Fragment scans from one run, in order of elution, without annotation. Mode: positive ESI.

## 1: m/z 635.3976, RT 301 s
mz, INTENSITY
635.398, 100.0
633.390, 1.4
619.392, 2.2
618.394, 8.2
617.388, 26.7
617.319, 1.4
577.390, 4.4
559.379, 1.3
452.219, 2.6
451.215, 10.0

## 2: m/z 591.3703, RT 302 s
mz, INTENSITY
591.371, 100.0
575.367, 2.2
574.363, 9.7
573.360, 38.7
533.365, 3.6
515.355, 2.5
408.193, 2.9
407.188, 18.8
349.182, 1.8

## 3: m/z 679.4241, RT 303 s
mz, INTENSITY
679.424, 100.0
677.422, 2.5
664.449, 0.9
662.416, 4.2
661.411, 20.0
623.319, 0.8
621.422, 2.8
581.350, 1.0
559.007, 0.9
550.189, 1.1
535.205, 0.9
495.233, 4.9
367.179, 2.5
347.178, 0.9
338.125, 0.9
335.191, 0.9
257.083, 0.8
256.119, 0.9
255.163, 0.8
246.121, 0.9
212.135, 1.0
212.033, 0.8
207.120, 1.3
140.070, 0.9
133.083, 1.6
103.042, 2.8

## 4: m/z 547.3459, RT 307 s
mz, INTENSITY
547.341, 100.0
545.258, 7.2
530.351, 4.0
529.335, 14.8
490.351, 5.8
489.340, 12.2
483.008, 3.2
447.015, 3.3
416.156, 3.1
392.188, 3.8
378.293, 3.8
365.153, 5.6
364.152, 4.8
363.164, 47.0
349.170, 5.1
331.068, 3.5
330.072, 3.6
310.185, 3.0
305.154, 5.3
303.203, 3.7
261.141, 5.8
247.089, 3.1
239.177, 2.9
239.020, 3.1
238.080, 2.9
233.206, 3.1
225.135, 3.2
219.101, 3.9
202.107, 5.0
202.068, 3.3
201.121, 5.1
194.084, 4.0
190.061, 4.6
189.029, 3.0
167.025, 4.0
150.065, 3.5

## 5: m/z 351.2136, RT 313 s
mz, INTENSITY
351.212, 100.0
349.201, 2.3
349.165, 0.9
267.072, 0.9
264.085, 2.8
263.079, 7.1
250.065, 0.9
249.066, 2.6
247.075, 1.1
246.073, 4.9
245.071, 8.0
239.086, 2.1
233.065, 0.8
231.055, 1.9
228.057, 1.9
227.058, 7.3
212.099, 2.2
211.095, 20.5
210.053, 1.3
209.079, 2.0
209.049, 2.4
202.118, 1.5
178.050, 1.0
164.037, 1.1
113.104, 0.9

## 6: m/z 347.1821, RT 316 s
mz, INTENSITY
347.185, 100.0
345.229, 7.5
331.180, 5.7
331.157, 5.6
329.117, 5.1
315.227, 4.7
264.081, 5.7
261.105, 10.5
259.107, 7.5
255.059, 5.3
220.119, 5.3
217.121, 10.3
202.108, 18.4
185.141, 5.2
185.094, 4.7
173.125, 5.4
173.098, 5.1
163.078, 4.7
161.138, 4.8
159.079, 6.4
150.065, 4.8
143.036, 6.6
123.116, 11.8
97.994, 5.8
97.075, 6.4

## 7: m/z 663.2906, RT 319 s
mz, INTENSITY
622.021, 4.1
371.216, 4.3
369.191, 4.9
368.171, 5.7
367.181, 18.8
355.184, 23.9
350.194, 6.0
349.170, 10.7
348.187, 4.8
338.275, 27.8
337.272, 100.0
337.229, 10.5
335.216, 9.0
334.207, 15.9
333.205, 35.5
263.237, 6.6
155.011, 6.2
109.105, 10.2

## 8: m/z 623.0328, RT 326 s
mz, INTENSITY
623.031, 97.5
558.015, 33.0
541.008, 11.0
540.005, 100.0
478.983, 5.6
477.989, 37.3
475.991, 20.7
457.987, 4.8
455.986, 18.9
415.972, 15.3
413.975, 13.5
393.969, 24.0
373.962, 4.6
353.952, 5.0
351.957, 9.0
331.954, 10.3
290.927, 5.1
289.943, 6.5
269.935, 4.3

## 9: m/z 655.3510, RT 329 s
mz, INTENSITY
383.171, 6.8
367.164, 4.3
366.166, 13.1
365.163, 76.4
349.199, 4.5
348.155, 5.8
347.154, 19.3
332.191, 17.0
331.187, 100.0
261.108, 24.5

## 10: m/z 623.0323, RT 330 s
mz, INTENSITY
623.032, 100.0
559.020, 4.1
558.018, 36.3
541.006, 12.1
540.006, 95.6
478.987, 6.3
477.990, 45.6
475.993, 23.4
457.982, 7.3
455.987, 19.9
415.972, 13.1
413.975, 14.1
395.967, 4.3
393.971, 21.5
373.963, 4.2
353.956, 5.0
351.958, 9.3
331.953, 13.9
329.956, 4.0
318.301, 10.4
289.944, 7.3
287.948, 5.4
283.018, 5.1

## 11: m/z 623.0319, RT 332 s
mz, INTENSITY
623.026, 96.0
558.012, 33.9
541.004, 11.8
540.001, 100.0
477.986, 39.1
475.991, 19.5
457.978, 6.5
455.984, 19.5
415.969, 13.7
413.973, 13.6
393.969, 19.7
373.960, 4.4
353.953, 5.0
351.956, 10.5
333.946, 4.0
331.953, 11.2
329.955, 4.1
311.944, 4.0
291.938, 4.1
289.941, 6.3
287.948, 4.4
125.992, 4.3

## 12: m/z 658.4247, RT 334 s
mz, INTENSITY
614.439, 11.1
579.411, 9.2
578.413, 17.6
366.166, 4.2
365.164, 13.3
353.169, 6.3
331.186, 16.1
232.097, 5.3
231.099, 11.8
230.096, 100.0
186.107, 51.3
185.098, 20.6
127.034, 8.4

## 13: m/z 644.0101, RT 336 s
mz, INTENSITY
335.220, 29.5
334.207, 6.2
333.203, 33.3
332.192, 19.3
331.187, 100.0

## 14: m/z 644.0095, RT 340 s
mz, INTENSITY
644.010, 9.5
602.024, 8.4
349.172, 4.6
336.219, 4.1
335.215, 24.9
334.274, 4.4
334.204, 10.0
333.204, 100.0
331.189, 9.9

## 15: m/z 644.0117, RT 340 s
mz, INTENSITY
336.222, 4.5
335.219, 26.6
334.273, 4.5
334.210, 17.5
333.202, 100.0
331.189, 10.5

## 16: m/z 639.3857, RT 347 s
mz, INTENSITY
333.203, 25.4
332.191, 19.4
331.187, 100.0
329.175, 7.2

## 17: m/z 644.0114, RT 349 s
mz, INTENSITY
644.011, 12.0
602.017, 5.7
369.200, 4.1
337.269, 5.2
336.224, 10.5
335.216, 41.0
334.216, 13.3
333.204, 100.0
331.189, 5.4
323.054, 4.0
233.072, 4.9
203.082, 21.2
202.109, 5.2
186.114, 8.1

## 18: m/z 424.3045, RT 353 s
mz, INTENSITY
424.303, 100.0
140.036, 5.9
125.043, 4.7
124.040, 76.2
112.038, 3.3

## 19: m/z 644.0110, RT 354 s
mz, INTENSITY
644.017, 18.1
602.037, 4.4
598.425, 7.4
474.210, 5.2
432.241, 5.0
409.936, 4.6
390.232, 4.7
367.181, 5.9
350.140, 6.1
349.163, 10.5
336.222, 5.3
335.219, 21.5
334.200, 9.1
333.205, 28.9
329.168, 5.8
323.124, 4.3
321.164, 4.5
301.110, 4.3
291.128, 5.2
270.074, 4.3
263.091, 5.3
231.101, 22.8
230.094, 100.0
230.065, 4.7
215.045, 6.2
210.057, 4.7
192.070, 9.4
191.138, 4.5
187.112, 12.4
186.107, 32.1
185.094, 6.5
184.079, 7.6
157.105, 4.6
147.084, 4.8
136.017, 4.6
127.035, 6.5

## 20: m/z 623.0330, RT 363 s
mz, INTENSITY
623.032, 100.0
558.018, 33.0
541.011, 11.8
540.007, 93.1
477.989, 39.9
475.994, 23.8
457.982, 7.0
455.986, 20.5
415.974, 13.5
413.975, 12.1
393.972, 16.7
353.953, 4.7
351.959, 8.2
333.949, 3.8
331.954, 10.3
291.940, 4.1
290.927, 4.5
289.943, 4.9
287.949, 4.7
125.992, 4.3

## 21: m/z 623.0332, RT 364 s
mz, INTENSITY
623.034, 100.0
559.021, 6.1
558.018, 37.4
541.009, 10.4
540.008, 99.4
478.988, 4.2
477.991, 42.9
475.994, 26.7
457.985, 6.1
455.988, 18.5
415.973, 15.1
413.977, 15.6
393.969, 24.9
373.967, 4.2
353.956, 4.5
351.961, 12.2
331.954, 12.1
329.958, 4.6
329.173, 6.2
291.939, 4.4
290.926, 4.8
289.943, 8.2
287.947, 5.8
269.938, 4.5

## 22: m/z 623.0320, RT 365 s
mz, INTENSITY
623.032, 100.0
558.018, 33.9
541.011, 11.4
540.007, 96.1
477.989, 39.9
475.995, 18.1
457.986, 4.7
455.988, 20.1
415.975, 14.6
413.974, 15.6
393.971, 24.1
353.955, 4.3
351.960, 7.5
331.952, 11.1
329.957, 4.3
291.938, 4.0
289.944, 7.6
287.948, 4.0
269.937, 4.8

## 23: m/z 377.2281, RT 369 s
mz, INTENSITY
377.229, 100.0
351.179, 1.8
346.199, 2.3
345.202, 9.9
339.189, 2.2
337.203, 1.0
314.176, 6.0
313.174, 22.7
287.119, 0.9
209.130, 1.1
202.105, 3.1
184.171, 1.5
161.127, 1.0
159.119, 1.6
147.056, 0.9
123.120, 1.0

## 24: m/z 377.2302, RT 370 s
mz, INTENSITY
377.227, 100.0
375.239, 3.8
375.186, 3.4
353.201, 6.3
345.198, 18.5
341.165, 3.4
340.187, 6.2
335.203, 9.3
333.184, 3.8
326.199, 4.0
318.175, 3.3
317.108, 3.6
314.181, 4.6
313.174, 33.7
293.261, 4.0
248.069, 3.7
241.167, 3.6
203.111, 5.0
202.105, 7.8
165.068, 3.3
160.117, 4.3
157.098, 4.6
155.097, 3.8
153.017, 4.1
141.048, 3.5
137.100, 4.3
136.986, 3.9
123.118, 7.5
121.100, 3.9
103.096, 6.8
101.026, 4.3
95.084, 3.5

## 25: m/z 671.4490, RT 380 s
mz, INTENSITY
378.232, 6.6
377.231, 29.5
339.190, 7.5
318.212, 6.4
317.208, 29.4
290.144, 12.4
289.140, 100.0

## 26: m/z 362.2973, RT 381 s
mz, INTENSITY
342.319, 6.8
341.328, 17.5
340.319, 100.0
337.201, 5.4
316.940, 4.5
303.202, 10.8
303.171, 5.3
302.198, 56.6
284.268, 12.1
284.196, 13.3
283.264, 90.2
261.142, 5.1
246.135, 5.5
219.143, 4.1
216.125, 7.5
202.109, 24.5
184.166, 5.0
177.006, 5.7
171.145, 4.3
149.135, 4.5
128.108, 13.1
124.122, 12.0
123.118, 58.9
103.094, 10.7
102.093, 70.5
95.084, 6.2

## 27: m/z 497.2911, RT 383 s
mz, INTENSITY
497.287, 100.0
495.323, 3.9
468.287, 3.0
438.101, 3.1
373.220, 4.0
372.220, 9.0
371.219, 36.9
370.101, 2.8
369.275, 3.0
353.212, 19.9
326.222, 2.6
325.208, 18.6
318.154, 2.9
288.231, 3.5
264.146, 2.6
259.174, 3.2
242.051, 2.9
239.173, 2.7
229.084, 4.4
222.137, 3.3
207.127, 2.9
187.127, 3.9
185.064, 3.1
184.076, 5.8
165.113, 3.0
164.106, 3.3
163.111, 3.2
149.051, 2.8
135.082, 3.4
133.086, 4.4
132.057, 3.4
121.091, 3.4
111.084, 3.1
104.045, 2.9
103.080, 3.5
103.040, 6.6

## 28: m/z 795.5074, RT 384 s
mz, INTENSITY
795.508, 100.0
738.514, 0.7
737.507, 0.6
729.438, 0.9
627.306, 0.7

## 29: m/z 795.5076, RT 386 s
mz, INTENSITY
795.511, 100.0
791.587, 1.0
738.490, 1.1
737.514, 1.1
730.445, 1.4
666.072, 1.2
662.165, 1.0
627.322, 1.0
598.446, 1.3
573.342, 1.1
503.203, 1.0
499.305, 1.0
498.288, 1.2
497.296, 1.9
483.306, 1.6
467.317, 5.9
466.285, 1.2
372.226, 1.1
371.223, 1.1
354.146, 1.0
351.253, 1.0
349.242, 1.0
349.148, 1.1
345.183, 1.1
333.178, 1.0
320.207, 1.1
319.222, 2.8
317.205, 4.6
258.128, 1.6
256.055, 1.2
201.124, 1.2
197.154, 1.2
191.072, 1.2
169.023, 1.0
137.105, 1.3
100.049, 1.2

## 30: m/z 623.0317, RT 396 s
mz, INTENSITY
623.032, 92.8
558.016, 31.3
541.007, 13.6
540.006, 100.0
478.986, 4.6
477.990, 42.0
475.995, 21.7
457.984, 6.5
455.986, 22.1
415.972, 17.4
413.978, 15.3
395.967, 4.9
393.973, 25.6
353.957, 5.6
352.942, 4.7
351.961, 8.6
331.955, 14.5
329.958, 5.1
291.940, 5.2
290.928, 4.2
289.946, 6.7
287.949, 6.0
269.938, 6.7
125.993, 4.7

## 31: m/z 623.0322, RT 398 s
mz, INTENSITY
623.032, 90.4
558.018, 35.8
541.009, 11.8
540.006, 100.0
478.990, 4.7
477.989, 40.3
475.994, 23.2
457.985, 6.9
455.988, 20.3
415.972, 16.9
413.979, 15.2
395.966, 4.3
393.971, 23.5
373.966, 4.3
353.957, 4.9
351.959, 10.4
333.949, 4.1
331.954, 14.1
311.949, 4.4
291.939, 4.1
290.928, 5.3
289.943, 8.3
287.949, 4.8
245.938, 4.1
125.991, 4.1

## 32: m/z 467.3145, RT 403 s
mz, INTENSITY
467.310, 100.0
465.302, 12.8
450.299, 6.2
435.210, 6.5
348.066, 5.6
345.173, 5.4
338.222, 7.8
317.113, 5.1
310.214, 6.9
297.052, 5.3
293.230, 6.5
145.044, 5.5
134.108, 6.0
126.024, 5.5
121.062, 6.0
110.057, 5.9

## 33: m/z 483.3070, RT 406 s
mz, INTENSITY
483.303, 100.0
481.341, 5.9
480.556, 14.4
466.307, 6.6
465.291, 7.1
452.272, 6.9
451.253, 6.0
449.305, 8.2
437.291, 37.6
424.256, 17.0
423.254, 37.6
396.221, 6.0
385.273, 9.6
375.177, 6.1
342.180, 6.9
341.173, 9.2
328.234, 6.1
326.220, 7.2
325.210, 7.2
311.191, 7.2
310.223, 7.8
309.216, 13.5
295.190, 5.8
283.170, 20.6
283.120, 5.5
256.120, 7.5
255.171, 7.2
227.145, 5.5
216.083, 5.5
215.104, 5.7
202.097, 9.7
201.087, 8.9
188.086, 7.5
164.077, 7.2
163.074, 38.5
132.059, 5.8

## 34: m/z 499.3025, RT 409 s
mz, INTENSITY
499.304, 31.4
497.389, 7.2
497.292, 12.9
496.381, 9.1
481.301, 9.8
465.306, 6.9
439.250, 9.5
411.248, 6.1
399.253, 6.6
396.259, 7.8
373.234, 10.1
358.176, 17.2
357.169, 100.0
356.227, 15.5
355.221, 35.7
353.245, 33.2
343.150, 15.1
340.193, 6.4
339.201, 6.3
329.174, 6.1
326.206, 6.1
325.215, 8.8
311.199, 11.0
289.138, 8.4
288.132, 7.6
285.179, 7.0
285.153, 6.2
283.164, 8.0
273.111, 21.5
214.092, 6.4
204.074, 7.2
203.071, 14.0
186.069, 6.2
174.062, 7.6
135.041, 6.6
128.104, 5.9

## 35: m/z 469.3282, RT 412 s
mz, INTENSITY
469.325, 74.9
467.520, 5.6
467.309, 100.0
466.298, 4.0
453.327, 5.8
439.246, 5.0
383.172, 4.1
369.354, 4.4
365.254, 5.1
311.270, 6.1
207.143, 4.5
188.989, 4.9
149.137, 7.8
133.105, 6.1
127.037, 4.0

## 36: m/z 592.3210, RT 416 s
mz, INTENSITY
592.319, 58.4
590.503, 8.3
589.391, 9.1
536.262, 30.1
435.220, 7.5
415.167, 6.8
400.231, 7.6
397.274, 7.0
393.318, 7.3
392.315, 6.8
380.151, 21.7
379.144, 100.0
337.193, 7.2
324.090, 15.9
323.204, 7.5
323.087, 48.4
319.179, 8.4
307.276, 6.8
287.179, 6.7
284.333, 6.8
269.019, 6.9
267.163, 7.2
267.024, 10.6
261.112, 6.7
246.141, 7.6
241.057, 7.2
191.107, 7.0
188.115, 10.5
177.176, 8.6
173.115, 6.6
169.098, 11.5
163.157, 7.1
149.131, 10.7
137.094, 7.5
102.058, 23.3
95.055, 10.4

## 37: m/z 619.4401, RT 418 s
mz, INTENSITY
619.437, 100.0
558.017, 34.6
541.009, 7.7
540.004, 99.2
477.988, 31.9
475.994, 22.1
457.980, 6.7
455.986, 19.7
415.971, 14.9
413.974, 11.8
395.960, 4.5
393.970, 20.1
353.956, 4.9
351.959, 6.5
331.955, 11.3
289.944, 5.6

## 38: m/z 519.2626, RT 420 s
mz, INTENSITY
519.261, 100.0
481.287, 1.5
476.290, 0.6
475.291, 0.7
464.265, 0.6
429.253, 0.6
419.234, 1.0
407.279, 0.9
406.113, 0.6
369.148, 0.6
365.175, 0.9
364.172, 2.7
363.169, 10.5
309.121, 1.3
308.114, 4.3
307.108, 8.5
298.346, 1.2
278.996, 0.6
269.055, 0.6
262.126, 0.6
257.027, 0.6
252.052, 2.9
251.047, 9.0
202.105, 0.8
184.172, 0.6
184.071, 1.3
183.091, 1.0
177.121, 0.6
162.101, 0.7
147.119, 1.2
145.051, 0.9
126.022, 0.6
121.096, 0.6
102.097, 1.0

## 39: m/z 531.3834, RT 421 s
mz, INTENSITY
531.387, 100.0
419.234, 8.1
363.170, 44.1
308.113, 2.9
307.112, 20.3
251.049, 24.9

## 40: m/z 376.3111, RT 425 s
mz, INTENSITY
376.311, 14.0
374.307, 33.7
370.360, 4.8
369.414, 4.0
369.359, 23.8
368.356, 91.8
312.293, 17.3
311.296, 100.0
302.193, 40.0
291.216, 4.2
284.192, 9.7
250.173, 10.0
249.163, 32.1
235.148, 4.6
209.140, 4.8
206.148, 4.8
202.108, 12.8
195.115, 6.3
189.166, 4.5
185.097, 4.6
184.177, 5.0
173.140, 4.2
165.045, 6.0
159.121, 4.2
157.104, 4.7
145.052, 7.8
140.146, 6.0
128.107, 7.3
123.119, 62.3
121.102, 12.0
119.091, 5.5
110.092, 5.1
105.054, 4.8
102.093, 58.9
95.090, 4.7

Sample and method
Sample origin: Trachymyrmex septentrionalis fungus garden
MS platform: maXis
Study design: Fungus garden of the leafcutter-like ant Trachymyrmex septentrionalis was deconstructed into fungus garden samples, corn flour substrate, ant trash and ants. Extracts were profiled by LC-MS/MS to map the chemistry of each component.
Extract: dichloromethane:methanol 2:1
Method: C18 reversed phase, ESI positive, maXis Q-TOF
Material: fungus garden
Dataset: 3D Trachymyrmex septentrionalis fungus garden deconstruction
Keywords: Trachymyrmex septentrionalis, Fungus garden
